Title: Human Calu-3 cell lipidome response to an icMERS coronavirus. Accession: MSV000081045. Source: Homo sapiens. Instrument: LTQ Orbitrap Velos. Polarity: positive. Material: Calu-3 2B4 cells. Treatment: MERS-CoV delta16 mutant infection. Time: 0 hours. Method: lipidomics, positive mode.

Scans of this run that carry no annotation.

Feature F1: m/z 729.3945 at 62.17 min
<masses>712.224 710.876 670.728 669.651 599.873 545.659 476.992 391.452 365.405 355.694 353.412 352.418 344.033 343.015 342.124 341.014 340.393 278.310</masses>
<heights>82 24 28 26 9 7 6 25 5 13 100 55 13 13 23 8 7 5</heights>

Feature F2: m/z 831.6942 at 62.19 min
<masses>813.810 788.731 787.689 772.729 708.754 707.787 690.834 689.732 669.892 414.343 184.831 184.025</masses>
<heights>37 31 10 2 3 2 5 2 2 2 3 100</heights>

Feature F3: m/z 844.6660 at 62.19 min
<masses>801.566 785.543 186.078 185.077 184.073 164.008</masses>
<heights>3 2 8 21 100 2</heights>

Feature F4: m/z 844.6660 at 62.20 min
<masses>826.819 825.787 801.597 800.637 785.616 784.647 721.614 703.654 659.727 482.439 460.430 185.959 184.966 183.965</masses>
<heights>4 2 14 8 20 3 6 3 4 2 2 6 23 100</heights>

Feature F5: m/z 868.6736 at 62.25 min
<masses>850.885 825.594 810.820 809.692 808.774 783.654 781.629 770.710 745.637 727.774 683.651 661.680 586.474 564.341 528.306 207.913 184.895 183.983</masses>
<heights>5 15 2 14 7 5 12 4 3 3 38 13 2 3 11 9 3 100</heights>

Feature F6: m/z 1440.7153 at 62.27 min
<masses>1422.675 1386.798 1381.184 1380.197 1363.128 1282.217 1122.836 1066.635 1053.700 1030.853 929.857 887.851 876.669 817.686 816.835 800.701 618.096 565.482</masses>
<heights>77 16 34 44 33 24 16 16 22 19 15 14 21 19 100 21 20 24</heights>

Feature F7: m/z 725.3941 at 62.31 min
<masses>708.300 706.783 351.375 340.021 333.345</masses>
<heights>33 2 100 22 27</heights>

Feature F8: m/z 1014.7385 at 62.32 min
<masses>1014.743 853.695 852.691</masses>
<heights>100 4 11</heights>

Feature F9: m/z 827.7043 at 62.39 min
<masses>811.705 810.730 785.646 770.782 769.741 727.538 687.703 686.819 685.720 666.730 643.682 629.707 186.022 185.006 184.007</masses>
<heights>2 27 31 3 7 3 40 6 4 15 7 22 3 15 100</heights>

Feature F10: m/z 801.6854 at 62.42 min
<masses>784.809 783.841 759.636 661.703 185.008 184.012</masses>
<heights>11 6 6 6 10 100</heights>

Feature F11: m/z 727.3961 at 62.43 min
<masses>710.539 709.865 708.867 683.690 669.755 668.718 667.692 586.646 585.642 528.567 497.722 454.670 365.452 342.119 341.173 340.107 193.176 165.196</masses>
<heights>85 100 18 13 38 64 23 9 9 7 8 18 23 36 18 58 8 8</heights>

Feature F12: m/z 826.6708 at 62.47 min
<masses>808.841 767.670 766.696 725.547 685.692 684.694 641.780 627.597 221.951 183.993</masses>
<heights>2 10 9 7 100 4 2 16 4 68</heights>

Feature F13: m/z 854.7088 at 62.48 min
<masses>811.560 795.607 794.606 713.579 671.614 670.611 222.014 186.078 185.077 184.073 146.982 125.000</masses>
<heights>2 69 5 2 100 14 2 5 16 92 3 2</heights>

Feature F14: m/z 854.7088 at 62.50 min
<masses>836.777 811.650 795.698 794.861 713.690 671.694 655.627 183.974</masses>
<heights>2 4 100 13 3 3 9 5</heights>

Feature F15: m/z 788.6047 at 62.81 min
<masses>770.846 647.715 603.660 184.883 184.034</masses>
<heights>2 67 11 3 100</heights>

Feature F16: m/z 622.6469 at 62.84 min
<masses>622.650 605.594 604.674 604.596 366.374 356.353 296.332 284.295 267.288 266.285</masses>
<heights>100 1 1 5 2 2 2 1 2 16</heights>

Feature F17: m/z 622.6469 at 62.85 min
<masses>605.649 604.688 356.441 266.294</masses>
<heights>7 100 5 16</heights>

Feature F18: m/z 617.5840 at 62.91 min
<masses>600.570 599.641 598.679 587.662 581.703 559.684 361.410 335.322 317.320 307.269 293.322 289.257 279.207 265.237 264.236 261.303 251.181 250.190</masses>
<heights>5 100 20 4 9 7 5 37 6 40 4 6 37 7 9 4 4 14</heights>

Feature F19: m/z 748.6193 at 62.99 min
<masses>730.703 607.682 385.308 364.295 185.003 183.998</masses>
<heights>5 8 6 14 4 100</heights>

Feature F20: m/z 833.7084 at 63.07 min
<masses>815.703 815.033 790.573 789.597 774.689 710.711 692.684 648.734 634.630 476.546 449.347 448.337 386.276 385.355 184.941 183.959</masses>
<heights>23 2 20 5 4 2 6 3 4 3 68 70 16 17 2 100</heights>

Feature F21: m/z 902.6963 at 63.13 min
<masses>902.706 885.813 884.792 883.839 843.654 842.624 841.835 719.703 592.490 550.371 183.979</masses>
<heights>23 3 7 4 16 58 6 5 7 2 100</heights>

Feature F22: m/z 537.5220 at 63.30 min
<masses>520.255 519.570 509.623 297.242 281.233 263.243 257.293 239.182 225.151 183.123 169.176 155.087 141.073 137.119 127.027 123.045 113.054 99.032</masses>
<heights>9 15 6 53 100 40 8 19 36 8 18 22 20 6 17 8 10 13</heights>

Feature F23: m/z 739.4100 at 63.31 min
<masses>722.305 720.753 641.815 640.730 619.730 618.739 615.708 614.706 593.730 592.807 365.401 347.407 340.064</masses>
<heights>32 3 7 3 11 5 14 7 20 3 100 37 22</heights>

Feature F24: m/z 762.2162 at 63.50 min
<masses>621.698 620.683 507.142 506.181 505.178 504.198 433.118 432.178 431.145 430.144 343.016 301.051 285.003 284.030 283.042 282.050 281.043 183.992</masses>
<heights>17 100 64 43 66 19 26 22 44 16 18 17 17 27 71 43 52 98</heights>

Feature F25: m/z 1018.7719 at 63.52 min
<masses>1002.018 1000.910 1000.204 983.946 960.773 959.657 958.857 856.738 838.578 824.779 810.730 694.543 676.706 523.602 522.683 497.723 496.660 407.217</masses>
<heights>17 100 19 8 41 13 26 38 37 9 8 9 44 90 58 57 87 9</heights>

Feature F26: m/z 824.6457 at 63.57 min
<masses>765.578 641.586 619.603 310.311 296.295 293.304 292.300 280.300 279.288 278.285 266.285 264.269 184.074 164.009 146.982 120.966 97.101 95.085</masses>
<heights>7 5 7 9 3 15 100 21 6 39 8 9 42 4 57 4 5 4</heights>

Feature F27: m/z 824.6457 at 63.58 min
<masses>781.648 766.415 765.698 765.057 683.739 662.792 646.795 644.787 641.800 632.789 619.751</masses>
<heights>3 3 100 6 3 20 5 50 3 3 3</heights>

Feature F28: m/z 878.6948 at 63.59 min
<masses>819.702 818.750 737.784 736.818 735.786 695.750 592.528 184.875 184.026</masses>
<heights>9 5 47 5 2 4 4 4 100</heights>

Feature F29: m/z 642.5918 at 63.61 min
<masses>642.595 624.616 456.467 455.462 410.463 409.460 408.460 400.405 399.404 398.400 391.844 383.318 369.304 354.402 353.398 292.302 278.282 264.269</masses>
<heights>61 100 43 49 26 22 9 22 35 15 8 13 17 12 19 12 23 16</heights>

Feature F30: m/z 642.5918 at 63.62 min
<masses>625.604 624.714 623.697 607.620 606.724 537.541 456.495 455.471 409.491 400.491 383.351 369.337 355.357 343.306 342.298 341.303 340.274 339.300</masses>
<heights>72 74 7 100 9 8 13 18 9 5 6 11 5 20 38 36 30 16</heights>
